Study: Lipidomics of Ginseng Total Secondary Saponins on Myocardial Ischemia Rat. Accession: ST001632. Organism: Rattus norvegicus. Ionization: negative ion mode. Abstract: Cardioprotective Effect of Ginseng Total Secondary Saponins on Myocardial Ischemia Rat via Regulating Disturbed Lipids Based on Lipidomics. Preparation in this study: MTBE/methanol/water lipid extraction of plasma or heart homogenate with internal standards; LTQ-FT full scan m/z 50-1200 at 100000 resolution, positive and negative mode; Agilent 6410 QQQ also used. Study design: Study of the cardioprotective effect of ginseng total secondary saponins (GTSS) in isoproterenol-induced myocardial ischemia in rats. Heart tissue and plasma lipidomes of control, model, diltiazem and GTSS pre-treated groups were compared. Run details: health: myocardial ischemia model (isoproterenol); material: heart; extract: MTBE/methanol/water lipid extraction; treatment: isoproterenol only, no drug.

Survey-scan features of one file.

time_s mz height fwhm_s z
705 863.436 2.0e4 6 1
705 955.470 1.6e4 6 1
706 531.350 3.0e4 6 1
706 575.356 2.8e4 6 1
706 764.523 2.8e4 5 1
706 601.254 2.4e4 7 1
706 768.495 2.3e4 6 -
706 822.529 1.9e4 4 1
706 942.705 1.9e4 9 -
706 795.519 1.6e4 5 1
707 745.550 1.2e5 5 1
707 819.518 1.2e5 5 1
707 834.507 2.5e4 4 1
707 891.515 2.3e4 6 1
707 813.537 1.7e4 5 1
708 881.518 5.4e4 9 1
708 743.487 4.5e4 5 1
708 844.512 2.2e4 4 -
710 853.576 7.4e4 12 1
710 898.560 7.2e4 5 1
710 615.390 4.7e4 6 1
710 763.470 2.8e4 4 -
710 765.467 1.8e4 4 -
711 848.545 3.7e4 6 1
711 837.490 3.3e4 5 1
712 769.502 7.3e5 5 1
712 877.500 2.6e5 5 1
712 907.535 1.7e4 5 1
713 806.498 3.3e4 5 1
714 874.559 5.1e5 5 1
714 942.548 4.4e4 5 1
714 798.529 4.0e4 5 1
714 437.280 2.0e4 5 2
715 760.492 2.6e4 7 1
715 810.507 1.6e4 5 1
717 857.517 1.5e5 5 1
717 774.529 5.7e4 5 1
718 771.518 2.8e4 5 1
719 786.507 3.3e5 5 1
719 824.544 1.8e5 5 1
719 833.518 7.2e4 4 1
719 854.494 3.6e4 5 1
719 892.532 1.9e4 7 1
720 883.533 1.8e5 7 1
721 800.544 1.8e5 6 1
721 876.575 6.3e4 5 1
721 841.499 1.9e4 12 -
721 868.531 1.5e4 5 1
722 918.547 6.1e4 5 1
722 719.487 2.4e4 5 1
723 859.533 1.3e5 5 1
723 820.513 2.2e4 6 1
724 894.547 7.2e4 5 1
724 736.492 2.7e4 6 1
725 826.559 1.7e6 4 1
725 413.280 5.1e4 4 2
725 812.544 4.2e4 5 1
725 867.517 1.9e4 8 1
725 846.530 1.5e4 5 1
726 745.502 1.7e5 5 1
726 788.524 5.5e4 5 1
726 712.492 1.9e4 5 1
727 788.544 2.7e4 6 1
728 850.559 2.0e6 5 1
728 425.280 5.8e4 7 2
728 771.517 5.6e4 6 1
728 425.285 1.7e4 5 2
728 879.515 1.5e4 6 1
729 796.513 2.6e4 4 1
729 687.545 1.5e4 6 1
730 747.564 1.7e6 5 1
730 738.507 3.5e5 5 1
730 909.550 5.0e4 6 1
730 815.552 4.1e4 7 1
730 906.615 2.2e4 6 1
731 750.528 7.8e4 5 1
731 806.495 1.7e4 5 1
732 834.528 3.5e5 5 1
732 876.575 2.5e5 5 1
733 762.506 1.2e6 5 1
733 773.580 9.5e4 5 1
733 830.494 4.3e4 5 1
734 776.544 1.2e5 6 1
734 911.566 3.7e4 5 1
735 885.548 1.2e6 4 1
735 852.575 2.6e5 13 1
735 442.774 4.6e4 4 2
736 826.559 2.5e6 5 1
736 861.549 2.0e5 5 1
736 413.280 8.2e4 6 2
736 894.547 4.3e4 5 1
736 413.285 2.1e4 5 2
736 766.539 1.6e4 6 1
737 836.545 2.3e4 9 -
738 788.523 1.9e5 6 1
738 747.419 1.5e4 10 1
739 747.534 3.0e4 11 -
739 747.544 2.5e4 5 1
740 401.280 9.9e4 6 2
741 802.558 2.7e6 5 1
741 848.544 3.3e4 9 1
741 870.547 2.7e4 8 1
741 401.285 2.1e4 5 -
742 810.528 9.4e4 11 1
743 747.516 4.8e6 10 1
743 828.575 1.3e6 6 1
743 414.287 5.6e4 6 2
743 748.497 1.6e4 10 -
743 761.580 1.5e4 6 1
744 738.507 4.9e5 6 1
744 896.563 1.9e4 7 1
744 764.543 1.9e4 5 1
745 776.522 5.8e4 6 1
745 815.505 3.1e4 12 1
746 764.522 4.8e5 8 1
746 714.507 4.0e5 6 1
746 786.528 5.8e4 8 1
746 832.510 1.7e4 5 1
747 840.575 1.2e5 5 1
747 773.533 1.0e5 9 1
747 790.559 3.0e4 5 1
747 782.494 1.6e4 6 1
747 887.566 1.5e4 10 1
749 740.522 6.5e5 6 1
749 812.580 1.6e5 5 1
749 808.510 2.6e4 6 1
750 878.589 1.6e6 6 1
750 774.527 6.2e4 6 1
750 439.295 6.0e4 6 2
750 946.578 3.7e4 6 1
751 816.575 1.4e5 5 1
751 824.544 5.2e4 8 1
751 812.544 3.2e4 7 1
752 838.596 6.8e4 6 1
752 788.580 3.3e4 5 1
752 800.543 2.1e4 7 1
753 846.546 4.2e4 4 1
753 752.523 4.0e4 6 1
753 934.646 1.5e4 4 1
754 778.558 1.0e6 5 1
754 775.596 3.1e5 5 1
754 858.525 3.6e4 6 1
754 750.544 2.9e4 6 1
755 791.522 1.9e4 6 1
756 790.537 1.6e6 6 1
756 804.574 1.6e6 6 1
756 880.607 1.5e5 6 1
756 402.287 6.5e4 6 2
756 872.563 2.3e4 6 1
758 854.589 2.9e6 5 1
758 801.611 3.1e4 6 -
758 427.301 2.5e4 6 2
758 922.578 2.4e4 7 1
759 427.295 9.7e4 7 2
759 838.559 4.3e4 5 1
761 415.295 1.3e5 3 2
761 582.510 6.1e4 7 1
762 830.589 4.3e6 6 1
762 898.578 6.2e4 5 1
762 415.300 3.5e4 5 2
763 690.507 7.3e4 6 1
763 863.564 1.7e4 10 1
763 770.569 1.6e4 6 1
763 820.562 1.5e4 5 -
765 792.554 2.2e5 6 1
766 775.548 5.5e4 6 1
767 856.607 7.7e4 11 1
767 716.487 4.7e4 8 1
767 834.526 2.9e4 6 1
768 766.537 3.8e6 5 1
768 788.544 1.1e5 8 1
768 804.554 2.1e4 7 1
768 868.607 1.9e4 7 1
769 716.522 2.9e6 8 1
769 818.591 2.5e4 9 -
771 742.537 3.7e6 5 1
771 776.560 1.6e4 5 1
772 792.554 3.6e5 5 1
772 790.596 1.2e5 5 1
772 752.559 6.2e4 6 1
772 764.580 3.0e4 8 1
772 840.612 1.9e4 7 1
773 768.554 1.9e5 5 1
773 780.553 1.1e5 5 1
773 882.622 9.5e4 8 1
773 844.606 7.2e4 5 1
773 784.510 5.5e4 12 1
773 810.526 5.0e4 6 1
773 815.628 2.1e4 6 -
774 778.575 4.6e4 6 1
774 816.611 1.7e4 4 -
774 806.590 6.7e5 5 1
774 818.570 3.8e4 5 1
774 807.538 3.7e4 5 1
774 403.295 2.6e4 3 2
774 730.539 2.4e4 4 -
774 874.578 2.3e4 5 1
775 962.678 6.9e4 6 1
775 756.554 3.9e4 8 1
775 862.556 2.5e4 8 1
776 794.569 4.5e5 6 1
776 877.214 2.7e4 5 1
776 822.577 1.8e4 7 1
777 832.605 2.7e6 7 1
777 416.303 9.8e4 7 2
777 416.308 2.3e4 7 2
777 702.544 2.1e4 6 1
777 772.585 1.5e4 7 -
778 803.627 5.8e5 6 1
778 900.593 1.3e5 8 1
778 988.693 2.3e4 6 1
778 401.813 1.9e4 6 -
779 858.621 1.7e5 8 1
779 871.614 3.6e4 7 1
780 855.657 4.8e5 6 1
780 829.642 3.7e5 5 1
780 897.630 3.1e4 5 1
780 923.646 2.8e4 6 1
780 427.829 1.9e4 5 -
781 610.540 2.7e5 4 1
781 718.538 6.0e4 5 1
781 564.536 2.6e4 4 -
781 707.526 2.3e4 4 -
781 884.637 1.5e4 9 1
782 820.585 2.7e4 7 1
783 636.556 1.3e5 9 1
784 744.552 1.7e6 6 1
784 1185.734 2.5e5 18 1
784 812.541 9.6e4 6 1
784 1185.686 4.3e4 16 1
785 770.569 1.1e5 6 1
785 805.644 2.3e4 5 1
785 976.693 2.1e4 6 1
786 846.621 5.5e4 6 1
786 802.558 1.6e4 17 1
787 792.611 4.7e4 6 1
788 817.642 2.0e5 6 1
788 780.589 6.0e4 6 1
788 612.556 5.4e4 4 1
788 688.587 4.4e4 6 1
788 885.629 2.8e4 5 1
790 843.657 3.1e5 7 1
790 624.556 5.3e4 5 1
791 733.541 1.5e5 8 1
791 911.646 5.0e4 6 1
791 863.483 3.5e4 18 -
791 822.601 3.0e4 7 1
792 689.535 1.9e5 7 1
792 639.519 1.3e5 8 1
792 747.517 7.3e4 10 1
792 732.545 3.8e4 7 -
792 796.585 3.1e4 8 1
792 872.616 2.2e4 5 1
792 791.541 1.8e4 18 -
793 650.572 8.5e4 6 1
793 758.569 3.1e4 6 1
793 679.506 2.2e4 7 1
793 676.587 1.8e4 7 1
794 834.622 4.7e4 5 1
794 665.535 4.2e4 8 1
794 1058.696 2.7e4 5 1
795 683.526 2.8e5 12 1
795 990.708 2.2e5 5 1
795 1016.725 8.8e4 7 1
795 860.637 7.1e4 5 1
795 682.530 6.0e4 12 -
795 944.703 1.9e4 6 1
795 864.486 1.6e4 18 -
795 1199.750 1.5e4 6 -
796 730.574 2.1e4 5 1
797 428.837 6.7e4 7 2
797 847.645 2.3e4 7 -
797 993.649 2.0e4 9 -
797 886.653 1.9e4 8 1
797 874.664 1.8e4 8 1
798 857.673 1.6e6 8 1
798 831.657 1.0e6 7 1
798 415.829 4.7e4 6 2
798 848.648 2.5e4 8 1
798 915.619 1.5e4 7 -
798 821.630 1.5e4 8 1
799 899.646 2.0e5 7 1
799 925.661 1.6e5 8 1
799 709.542 1.2e5 5 1
799 708.546 2.7e4 4 -
799 967.634 1.8e4 6 1
799 912.669 1.8e4 5 1
800 638.572 5.7e5 5 1
800 951.233 4.8e4 4 1
800 592.567 3.2e4 5 1
800 1188.750 2.5e4 36 -
800 883.690 2.4e4 6 1
800 746.570 1.5e4 5 -
801 848.616 3.2e4 6 1
801 772.585 3.1e4 8 1
801 644.598 2.9e4 7 1
802 690.602 6.7e5 7 1
802 854.672 2.5e4 6 1
802 822.601 1.7e4 7 -
803 664.587 3.7e5 6 1
803 655.562 1.7e4 7 1
803 828.656 1.7e4 6 1
804 1004.725 5.9e4 5 1
804 681.577 3.7e4 6 1
804 707.593 3.2e4 7 1
804 703.598 3.2e4 6 1
804 680.574 2.7e4 7 -
804 729.614 2.6e4 6 1
804 618.583 2.0e4 6 1
804 798.601 1.7e4 7 1
804 654.558 1.5e4 7 -
806 859.693 1.8e4 5 1
806 833.676 1.5e4 5 1
809 845.673 8.4e5 6 1
809 913.662 1.4e5 6 1
809 871.690 6.8e4 7 1
809 422.837 3.3e4 6 2
809 981.649 2.7e4 7 1
809 749.587 2.2e4 6 1
810 652.587 9.0e4 5 1
812 685.542 2.7e4 7 1
812 704.619 2.5e4 6 -
813 678.602 3.8e5 6 1
813 695.593 2.4e4 5 1
813 717.614 2.4e4 6 1
813 668.574 1.7e4 6 1
813 632.598 1.6e4 6 1
814 1018.741 1.5e5 6 1
814 711.557 8.4e4 7 1
814 1086.729 2.7e4 5 1
814 710.561 2.1e4 6 -
819 429.845 5.0e4 4 2
819 885.706 3.4e4 9 1
820 859.689 1.6e6 6 1
820 927.677 2.3e5 7 1
820 995.666 4.6e4 7 1
820 723.502 3.5e4 44 1
820 849.661 2.3e4 9 1
820 943.652 2.0e4 7 1
820 876.681 2.0e4 7 1
821 646.614 2.6e4 10 1
821 850.632 1.9e4 6 1
822 666.603 2.5e5 6 1
822 705.615 2.4e4 7 1
822 683.594 2.3e4 10 1
823 692.619 8.4e5 7 1
823 856.688 3.7e4 7 1
823 718.635 1.8e4 6 1
824 731.630 5.8e4 9 1
824 1025.254 3.5e4 5 1
824 682.590 3.0e4 10 -
824 800.617 1.7e4 7 1
825 709.609 4.9e4 9 1
825 760.607 3.5e4 10 1
828 826.558 5.0e4 17 -
829 713.473 6.6e4 20 1
830 873.706 1.2e5 8 1
830 941.694 2.7e4 8 1
830 779.598 1.8e4 7 1
833 680.619 2.2e5 7 1
833 706.635 6.9e4 5 1
833 740.492 3.5e4 21 -
833 697.609 2.8e4 5 1
833 748.607 2.5e4 7 1
833 719.630 2.4e4 7 1
833 670.591 1.7e4 8 1
835 827.562 2.2e4 19 -
837 853.577 1.9e4 19 1
839 1009.749 1.8e4 7 1
844 684.606 3.6e4 9 1
844 887.723 3.6e4 7 1
844 720.651 2.0e4 8 1
844 648.630 1.8e4 9 1
845 694.634 4.8e5 7 1
845 762.623 3.1e4 8 1
845 711.625 2.8e4 8 1
845 828.649 2.0e4 7 1
850 1099.275 2.4e4 5 1
856 708.651 3.6e4 8 1
911 826.557 4.4e4 35 1
912 740.491 3.4e4 35 1
912 853.575 2.8e4 33 -
967 713.473 3.8e4 28 -
967 827.562 1.5e4 27 -
976 826.558 3.6e4 25 -
976 740.492 2.5e4 27 -
976 714.477 1.5e4 28 -
978 853.577 1.9e4 25 1
